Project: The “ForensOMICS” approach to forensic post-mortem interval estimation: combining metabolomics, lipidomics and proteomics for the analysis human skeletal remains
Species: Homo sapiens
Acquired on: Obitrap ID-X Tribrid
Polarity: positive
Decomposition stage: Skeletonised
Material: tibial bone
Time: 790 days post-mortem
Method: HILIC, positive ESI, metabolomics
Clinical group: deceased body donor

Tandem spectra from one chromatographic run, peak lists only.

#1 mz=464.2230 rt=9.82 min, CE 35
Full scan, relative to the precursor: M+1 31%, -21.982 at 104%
    464.2219[999]
    260.1235[108]
    89.0591[107]
    204.1339[86]
    86.0596[83]
    369.7967[82]
    90.9044[79]
    242.8889[75]
    154.1892[70]
    185.8889[68]
    93.8917[68]
    142.0611[66]

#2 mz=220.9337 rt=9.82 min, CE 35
    90.9761[999]
    138.0414[222]
    76.9247[202]
    56.0034[198]
    75.0404[162]

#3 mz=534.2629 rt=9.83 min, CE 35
    534.2629[999]
    89.0593[86]
    118.0655[71]
    243.7944[70]
    516.2540[69]
    281.7587[64]
    402.7588[63]
    324.0242[63]
    492.7972[63]
    361.4462[61]
    160.8649[60]
    108.0488[58]
    275.0443[57]
    114.9980[57]

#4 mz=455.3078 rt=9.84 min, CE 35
    455.3076[999]
    70.0648[467]
    425.4626[245]
    332.1916[244]
    354.4379[242]
    326.8291[222]
    146.1592[222]
    127.0863[220]
    320.3512[212]

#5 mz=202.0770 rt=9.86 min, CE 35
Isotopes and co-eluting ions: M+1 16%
    202.0768[999]
    173.4574[90]
    63.6802[35]
    110.7270[35]
    103.4512[33]
    63.3319[32]
    87.2086[29]
    104.1379[29]
    78.0218[28]
    87.2633[27]
    67.1419[26]
    53.4601[25]

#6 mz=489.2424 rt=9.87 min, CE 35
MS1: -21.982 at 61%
    489.2415[999]
    390.1740[134]
    361.1838[43]
    229.0103[20]
    170.8736[18]
    418.2032[18]
    268.0848[17]
    281.9524[17]
    255.0328[16]
    69.0791[16]
    70.0434[16]
    90.0640[16]
    68.9915[14]

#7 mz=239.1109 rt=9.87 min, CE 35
    239.1107[999]
    89.0593[776]
    133.0855[256]
    138.9655[137]
    58.0040[123]

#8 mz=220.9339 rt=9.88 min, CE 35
    173.4576[999]
    90.9762[465]
    148.2021[152]
    56.1680[142]
    87.2793[137]
    189.1561[136]
    130.4594[130]
    68.3668[125]
    74.8537[125]

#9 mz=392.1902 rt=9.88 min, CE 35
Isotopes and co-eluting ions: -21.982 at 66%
    392.1898[999]
    189.9884[61]
    287.6972[61]
    293.1207[53]
    332.9826[49]
    172.1717[48]
    266.0137[48]
    272.2857[45]
    382.6879[43]
    347.2035[43]
    366.9762[43]
    360.2770[42]

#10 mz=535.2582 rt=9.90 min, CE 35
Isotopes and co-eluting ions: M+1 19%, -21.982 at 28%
    535.2577[999]
    490.2366[56]
    89.0591[55]
    133.0851[46]
    265.1258[41]
    322.1458[39]
    407.1997[36]
    90.9761[31]
    517.2462[27]
    337.2816[26]
    262.9208[23]
    103.0305[21]
    382.7841[21]
    336.1620[20]
    393.1837[20]

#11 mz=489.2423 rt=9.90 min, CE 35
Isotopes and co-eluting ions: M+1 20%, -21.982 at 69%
    391.1750[999]
    268.7808[662]
    190.0235[581]
    104.9807[573]
    390.1770[573]
    104.1187[498]
    115.9949[488]
    71.9138[487]

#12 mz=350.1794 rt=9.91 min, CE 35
    350.1795[999]
    90.9761[674]
    263.7885[176]
    63.0224[162]

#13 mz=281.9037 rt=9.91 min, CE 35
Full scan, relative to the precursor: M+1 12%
    90.9761[999]
    101.0074[370]
    210.2549[351]
    69.9212[312]

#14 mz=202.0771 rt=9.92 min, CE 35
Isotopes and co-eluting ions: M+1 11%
    202.0769[999]
    90.9743[33]
    78.8902[29]
    191.8658[29]

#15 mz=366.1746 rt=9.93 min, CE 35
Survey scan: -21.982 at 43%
    366.1744[999]
    238.1145[71]
    116.9541[66]
    307.9871[64]
    311.9300[64]
    78.0837[63]
    64.9535[63]
    126.1479[61]
    113.9245[58]
    61.8879[56]
    148.1620[56]

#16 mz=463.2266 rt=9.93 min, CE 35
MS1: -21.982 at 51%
    463.2266[999]
    388.1976[66]
    197.1578[62]
    280.9611[60]
    100.1009[54]

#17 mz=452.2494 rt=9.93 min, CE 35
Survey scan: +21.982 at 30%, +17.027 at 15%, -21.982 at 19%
    70.0648[999]
    186.1232[972]
    356.1917[651]
    171.0760[648]
    155.0810[548]
    339.1654[484]
    344.9640[439]
    268.1278[395]
    311.1716[394]
    153.1178[379]
    312.3187[377]
    319.1455[372]

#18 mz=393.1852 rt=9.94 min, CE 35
    393.1861[999]
    189.0862[263]
    86.0597[192]
    90.9581[175]
    390.8160[171]
    190.7746[149]
    240.9937[149]

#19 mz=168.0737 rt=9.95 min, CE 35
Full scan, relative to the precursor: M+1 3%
    168.0736[999]
    84.9592[442]
    55.0076[197]

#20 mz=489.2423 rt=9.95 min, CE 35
    489.2418[999]
    390.1740[118]
    89.0590[90]
    485.0374[85]
    333.3147[84]
    227.2090[82]
    363.8757[82]

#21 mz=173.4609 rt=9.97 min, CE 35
    70.0647[999]
    106.1416[954]
    50.0703[931]
    88.0813[859]

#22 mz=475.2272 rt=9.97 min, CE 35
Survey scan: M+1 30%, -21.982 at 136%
    475.2266[999]
    407.1649[50]
    378.1744[49]
    330.8229[48]
    223.1251[42]
    132.1704[42]
    134.9044[40]
    300.8989[39]

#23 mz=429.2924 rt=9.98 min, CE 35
    429.2920[999]
    70.0647[236]
    220.9436[155]
    189.7802[141]
    233.9730[140]
    104.1158[135]

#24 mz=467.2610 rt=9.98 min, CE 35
    306.7650[999]
    138.8183[918]
    449.8935[912]
    70.0646[875]
    430.3625[845]
    74.0300[777]
    81.1167[770]
    137.9636[724]

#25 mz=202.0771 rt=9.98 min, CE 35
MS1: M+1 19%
    202.0770[999]
    154.0996[37]
    155.9773[35]
    148.8276[31]

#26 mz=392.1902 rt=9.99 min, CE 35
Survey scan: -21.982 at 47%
    392.1899[999]
    232.1307[53]
    136.1293[46]
    103.9074[44]
    67.9377[42]
    106.0616[41]

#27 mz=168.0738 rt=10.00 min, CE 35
    84.9593[999]
    168.0736[886]
    89.9278[302]
    93.9380[275]
    89.0593[267]

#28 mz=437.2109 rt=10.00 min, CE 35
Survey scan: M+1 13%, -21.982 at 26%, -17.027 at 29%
    437.2102[999]
    238.1152[114]
    377.1035[87]
    165.0802[65]

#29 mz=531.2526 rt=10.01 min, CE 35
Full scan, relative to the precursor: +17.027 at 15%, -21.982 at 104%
    531.2512[999]
    432.1839[132]
    361.1833[48]
    213.2384[33]
    213.0521[33]
    163.1625[31]
    83.0999[29]
    383.2675[28]
    90.1210[27]
    141.0378[26]

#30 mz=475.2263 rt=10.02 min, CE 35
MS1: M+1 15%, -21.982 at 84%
    475.2266[999]
    83.1084[39]
    153.1373[38]
    273.2434[35]
    312.8436[34]
    74.9903[34]

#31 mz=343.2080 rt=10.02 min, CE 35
    343.2082[999]
    70.0648[589]
    229.1291[169]
    121.9879[141]
    111.9147[124]

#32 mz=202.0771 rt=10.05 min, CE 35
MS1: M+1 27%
    202.0768[999]
    136.8660[38]
    76.9609[31]
    109.0795[29]
    160.2043[27]
    108.0622[27]
    63.0769[26]
    93.8842[25]

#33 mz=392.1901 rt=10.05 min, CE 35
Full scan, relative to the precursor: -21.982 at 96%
    392.1897[999]
    264.1314[66]
    133.0851[63]
    244.2991[62]
    309.3266[59]
    125.8669[57]
    245.2775[55]

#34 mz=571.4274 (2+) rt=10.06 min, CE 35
    173.4636[999]
    173.4544[333]
    133.0853[302]
    418.7706[198]
    374.9196[193]
    274.1189[190]
    869.1046[189]
    235.9201[187]
    269.0393[172]
    293.3744[171]
    226.2306[162]
    214.2415[159]
    160.9923[159]
    157.3548[156]
    176.7133[154]
    185.2835[147]
    132.0050[142]
    134.4291[133]
    120.9968[126]
    143.8189[123]
    123.7117[123]
    113.3555[113]
    109.5679[106]

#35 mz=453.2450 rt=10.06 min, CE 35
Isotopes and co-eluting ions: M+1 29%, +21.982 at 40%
    187.1071[999]
    70.0647[679]
    357.1761[537]
    361.9094[451]
    75.0894[413]
    200.2539[413]
    238.7449[412]
    171.0763[412]
    245.7257[386]
    127.9703[374]

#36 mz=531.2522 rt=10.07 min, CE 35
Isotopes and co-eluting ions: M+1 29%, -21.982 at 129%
    531.2523[999]
    432.1862[67]
    136.8836[49]
    125.8952[47]
    402.3437[46]

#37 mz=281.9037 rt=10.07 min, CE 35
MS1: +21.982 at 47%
    90.9762[999]
    95.0852[340]
    202.2381[295]
    125.9947[274]
    56.9230[258]

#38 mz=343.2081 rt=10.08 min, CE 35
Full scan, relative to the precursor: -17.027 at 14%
    70.0648[999]
    343.2087[708]
    286.1283[476]
    106.0118[470]
    114.0913[420]
    106.0074[394]
    304.2133[356]
    189.9854[352]
    151.8924[325]

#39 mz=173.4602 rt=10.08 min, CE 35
    173.4635[999]
    70.0649[395]
    118.2674[364]
    65.6579[322]
    111.3704[302]
    77.8378[297]
    69.3509[280]
    59.4405[273]
    50.5801[257]
    85.5138[257]
    51.0246[235]

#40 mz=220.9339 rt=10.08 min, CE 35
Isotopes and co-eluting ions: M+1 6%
    90.9762[999]
    147.0271[208]
    171.7996[200]
    67.0870[198]
    159.0389[192]

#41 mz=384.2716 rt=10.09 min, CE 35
    384.2716[999]
    70.0648[344]
    117.0904[333]
    367.2682[253]
    169.1329[184]
    175.1323[159]
    155.1447[146]
    262.2633[129]
    142.9399[128]
    222.0054[122]
    71.0713[115]

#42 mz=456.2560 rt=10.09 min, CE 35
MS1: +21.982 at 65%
    456.2547[999]
    70.0646[712]
    129.1020[448]
    254.9459[229]
    237.1832[225]
    408.3926[213]
    159.9289[199]

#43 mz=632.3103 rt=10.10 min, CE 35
    632.3102[999]
    281.2022[110]
    106.1370[102]
    622.5980[97]
    166.8033[97]
    162.8771[96]
    567.2188[91]
    494.6764[84]
    90.0952[83]
    487.8034[83]
    179.1961[80]

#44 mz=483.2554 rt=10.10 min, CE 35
    242.1490[999]
    483.2579[945]
    89.0592[560]
    89.0224[488]
    162.8994[484]
    70.0646[470]
    100.8521[469]
    436.3465[461]

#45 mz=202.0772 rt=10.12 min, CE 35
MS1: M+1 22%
    202.0768[999]
    140.0712[35]
    101.0029[33]
    139.8173[32]
    84.0803[31]
    120.9457[30]

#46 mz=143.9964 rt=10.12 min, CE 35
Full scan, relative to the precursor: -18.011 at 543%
    116.9713[999]
    117.9788[580]
    59.0865[571]
    98.0960[543]
    80.1001[486]

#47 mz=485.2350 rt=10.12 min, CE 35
    485.2380[999]
    70.0648[447]
    171.0755[325]
    110.9162[228]
    166.9032[204]
    187.9148[182]

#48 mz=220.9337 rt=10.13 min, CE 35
    90.9761[999]
    68.9500[301]
    206.8486[297]
    129.8986[287]
    61.9983[280]
    204.1439[275]
    136.0661[267]
    60.9902[261]
    179.2078[257]
    74.0020[252]

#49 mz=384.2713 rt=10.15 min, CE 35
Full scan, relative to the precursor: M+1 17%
    384.2716[999]
    117.0903[441]
    129.1017[347]
    175.1323[246]
    367.2693[210]
    70.0647[173]
    67.0604[169]
    211.1546[158]
    378.1435[139]

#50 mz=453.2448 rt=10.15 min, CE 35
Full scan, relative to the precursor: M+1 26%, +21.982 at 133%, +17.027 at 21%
    70.0648[999]
    453.2431[870]
    228.1333[629]
    208.8565[568]
    325.1679[472]
    82.9971[469]
    68.0871[457]

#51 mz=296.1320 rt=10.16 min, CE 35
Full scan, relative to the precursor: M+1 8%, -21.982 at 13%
    296.1317[999]
    79.0787[95]
    88.1221[91]
    247.2318[91]
    82.0390[87]
    182.8079[84]
    100.0806[82]
    87.0436[80]
